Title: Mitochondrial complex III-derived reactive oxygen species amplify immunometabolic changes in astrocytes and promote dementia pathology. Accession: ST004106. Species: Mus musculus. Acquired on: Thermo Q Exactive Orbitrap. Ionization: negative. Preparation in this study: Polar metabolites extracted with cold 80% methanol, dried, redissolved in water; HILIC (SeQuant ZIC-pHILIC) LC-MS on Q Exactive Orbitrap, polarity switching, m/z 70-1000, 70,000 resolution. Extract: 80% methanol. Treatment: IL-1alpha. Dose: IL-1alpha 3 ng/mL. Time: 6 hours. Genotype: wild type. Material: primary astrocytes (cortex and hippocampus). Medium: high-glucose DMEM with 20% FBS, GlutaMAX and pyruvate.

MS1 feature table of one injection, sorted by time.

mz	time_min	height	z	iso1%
348.888	10.80	1.2e5	-	-
194.886	10.80	1.2e5	-	-
434.892	10.80	9.9e4	-	-
175.946	10.80	9.5e4	-	-
202.119	10.80	9.1e4	-	-
137.892	10.80	9.0e4	-	-
167.023	10.80	8.4e4	-	-
315.904	10.80	8.0e4	-	-
124.051	10.80	6.7e4	-	-
302.082	10.80	6.2e4	-	-
164.035	10.80	5.5e4	-	-
172.098	10.80	4.7e4	-	-
311.912	10.82	2.8e5	-	-
126.031	10.82	1.3e5	-	-
110.899	10.82	1.2e5	-	-
169.098	10.82	1.0e5	-	-
320.092	10.82	9.0e4	-	-
211.001	10.82	8.0e4	-	-
221.047	10.82	7.1e4	-	-
130.039	10.82	5.5e4	-	-
143.046	10.84	3.6e5	-	-
152.023	10.84	2.6e5	-	-
167.947	10.84	2.6e5	-	-
178.978	10.84	2.4e5	-	-
311.965	10.84	2.2e5	-	-
140.913	10.84	1.7e5	-	-
206.049	10.84	1.4e5	-	-
108.902	10.84	1.4e5	-	-
176.961	10.84	1.3e5	-	-
248.054	10.84	9.5e4	-	-
173.082	10.84	9.3e4	-	-
389.038	10.84	9.3e4	-	-
395.999	10.84	8.8e4	-	-
127.003	10.84	8.7e4	-	-
580.164	10.84	8.7e4	-	-
226.096	10.84	7.8e4	-	-
722.057	10.84	7.6e4	-	-
137.940	10.84	6.2e4	-	-
348.087	10.86	3.7e5	-	-
186.052	10.86	3.6e5	-	-
119.054	10.86	2.6e5	-	-
246.057	10.86	2.1e5	-	-
318.022	10.86	2.1e5	-	-
135.945	10.86	2.0e5	-	-
169.944	10.86	2.0e5	-	-
208.009	10.86	1.8e5	-	-
271.995	10.86	1.6e5	-	-
110.001	10.86	1.5e5	-	-
298.028	10.86	1.5e5	-	-
152.883	10.86	1.5e5	-	-
269.014	10.86	1.3e5	-	-
411.088	10.86	1.2e5	-	-
263.125	10.86	1.1e5	-	-
213.017	10.86	1.1e5	-	-
387.040	10.86	9.8e4	-	-
286.070	10.86	9.6e4	-	-
386.038	10.86	7.2e4	-	-
321.130	10.88	3.9e5	-	-
237.124	10.88	3.5e5	-	-
104.030	10.88	2.9e5	-	-
285.986	10.88	2.7e5	-	-
416.178	10.88	2.5e5	-	-
336.898	10.88	2.1e5	1	30
217.048	10.88	1.9e5	-	-
339.063	10.88	1.7e5	-	-
190.039	10.88	1.6e5	-	-
188.093	10.88	1.6e5	-	-
440.154	10.88	1.4e5	-	-
180.088	10.88	1.3e5	-	-
273.101	10.88	1.3e5	-	-
361.045	10.88	1.2e5	-	-
489.047	10.88	1.1e5	-	-
147.041	10.88	1.1e5	-	-
877.156	10.88	1.0e5	-	-
215.044	10.88	9.8e4	-	-
303.997	10.88	9.3e4	-	-
127.076	10.88	8.4e4	-	-
365.929	10.88	7.9e4	-	-
135.895	10.90	2.9e5	-	-
171.066	10.90	2.9e5	-	-
250.093	10.90	2.7e5	-	-
104.007	10.90	2.5e5	-	-
391.076	10.90	1.7e5	-	-
218.049	10.90	1.6e5	-	-
287.981	10.90	1.6e5	-	-
487.050	10.90	1.5e5	-	-
347.103	10.90	1.4e5	-	-
142.910	10.90	1.2e5	-	-
287.911	10.90	1.2e5	-	-
215.046	10.90	9.1e4	-	-
857.345	10.90	8.4e4	-	-
219.045	10.90	7.0e4	-	-
319.968	10.90	5.9e4	-	-
201.077	10.90	5.4e4	-	-
288.909	10.92	3.8e5	-	-
300.039	10.92	3.1e5	-	-
329.965	10.92	2.8e5	-	-
231.098	10.92	2.7e5	-	-
199.805	10.92	2.2e5	-	-
331.962	10.92	1.8e5	-	-
231.027	10.92	1.7e5	-	-
556.164	10.92	1.6e5	-	-
339.086	10.92	1.4e5	-	-
509.045	10.92	1.3e5	-	-
155.059	10.92	1.2e5	-	-
174.953	10.92	9.8e4	-	-
381.098	10.92	9.6e4	-	-
388.013	10.92	9.4e4	-	-
184.061	10.92	9.0e4	-	-
252.884	10.92	7.2e4	-	-
157.036	10.92	7.1e4	-	-
278.068	10.92	5.5e4	-	-
152.872	10.94	3.6e5	-	-
102.020	10.94	2.9e5	-	-
195.811	10.94	2.7e5	-	-
293.099	10.94	2.7e5	-	-
163.991	10.94	2.7e5	-	-
379.100	10.94	2.5e5	-	-
100.946	10.94	2.4e5	-	-
194.906	10.94	2.4e5	-	-
154.869	10.94	2.1e5	-	-
182.012	10.94	2.1e5	-	-
245.052	10.94	1.9e5	-	-
137.986	10.94	1.8e5	-	-
201.952	10.94	1.6e5	-	-
132.900	10.94	1.6e5	-	-
150.886	10.94	1.5e5	-	-
164.002	10.94	1.4e5	-	-
256.919	10.94	1.3e5	-	-
161.981	10.94	1.3e5	-	-
522.170	10.94	1.3e5	-	-
177.982	10.94	8.5e4	-	-
379.034	10.94	8.1e4	-	-
407.123	10.94	7.7e4	-	-
187.097	10.94	7.1e4	-	-
389.921	10.94	7.0e4	-	-
396.114	10.94	5.8e4	-	-
130.014	10.94	5.3e4	-	-
267.024	10.96	3.4e5	-	-
333.059	10.96	2.0e5	-	-
334.055	10.96	1.7e5	-	-
199.979	10.96	1.2e5	-	-
329.075	10.96	1.1e5	-	-
170.997	10.96	1.1e5	-	-
171.020	10.96	8.0e4	-	-
259.958	10.96	7.8e4	-	-
203.056	10.96	7.7e4	-	-
124.051	10.96	6.6e4	-	-
118.969	10.96	5.9e4	-	-
332.059	10.98	4.0e5	-	-
170.833	10.98	3.6e5	-	-
150.023	10.98	2.2e5	-	-
168.836	10.98	2.1e5	-	-
162.077	10.98	1.6e5	-	-
278.000	10.98	1.5e5	-	-
346.055	10.98	1.4e5	-	-
193.035	10.98	9.0e4	-	-
203.092	10.98	7.7e4	-	-
195.088	10.98	6.6e4	-	-
133.052	10.98	6.3e4	-	-
115.051	10.98	4.6e4	-	-
272.054	11.00	3.5e5	-	-
172.830	11.00	1.8e5	-	-
269.021	11.00	1.7e5	-	-
274.051	11.00	1.4e5	-	-
204.033	11.00	9.9e4	-	-
324.982	11.00	9.7e4	-	-
389.144	11.00	8.9e4	-	-
664.117	11.00	8.7e4	-	-
299.037	11.00	7.2e4	-	-
292.084	11.00	6.6e4	-	-
152.046	11.00	3.7e4	-	-
132.954	11.02	4.0e5	-	-
284.098	11.02	1.6e5	-	-
94.972	11.02	6.8e4	-	-
131.957	11.02	5.2e4	-	-
157.025	11.02	4.4e4	-	-
128.030	11.02	4.2e4	-	-
397.114	11.04	2.3e5	-	-
92.975	11.04	1.7e5	-	-
102.056	11.04	1.3e5	-	-
239.115	11.04	1.2e5	-	-
175.086	11.04	8.3e4	-	-
455.073	11.04	6.3e4	-	-
169.834	11.04	4.8e4	-	-
277.991	11.04	4.7e4	-	-
196.061	11.04	4.7e4	-	-
356.103	11.06	9.7e4	-	-
153.868	11.06	7.8e4	-	-
275.993	11.06	7.6e4	-	-
381.023	11.06	7.5e4	-	-
157.062	11.06	6.5e4	-	-
423.029	11.06	5.3e4	-	-
517.018	11.06	4.6e4	-	-
222.002	11.06	3.6e4	-	-
299.099	11.08	2.4e5	-	-
85.029	11.08	1.7e5	-	-
459.060	11.08	1.7e5	-	-
461.056	11.08	1.4e5	-	-
437.078	11.08	1.3e5	-	-
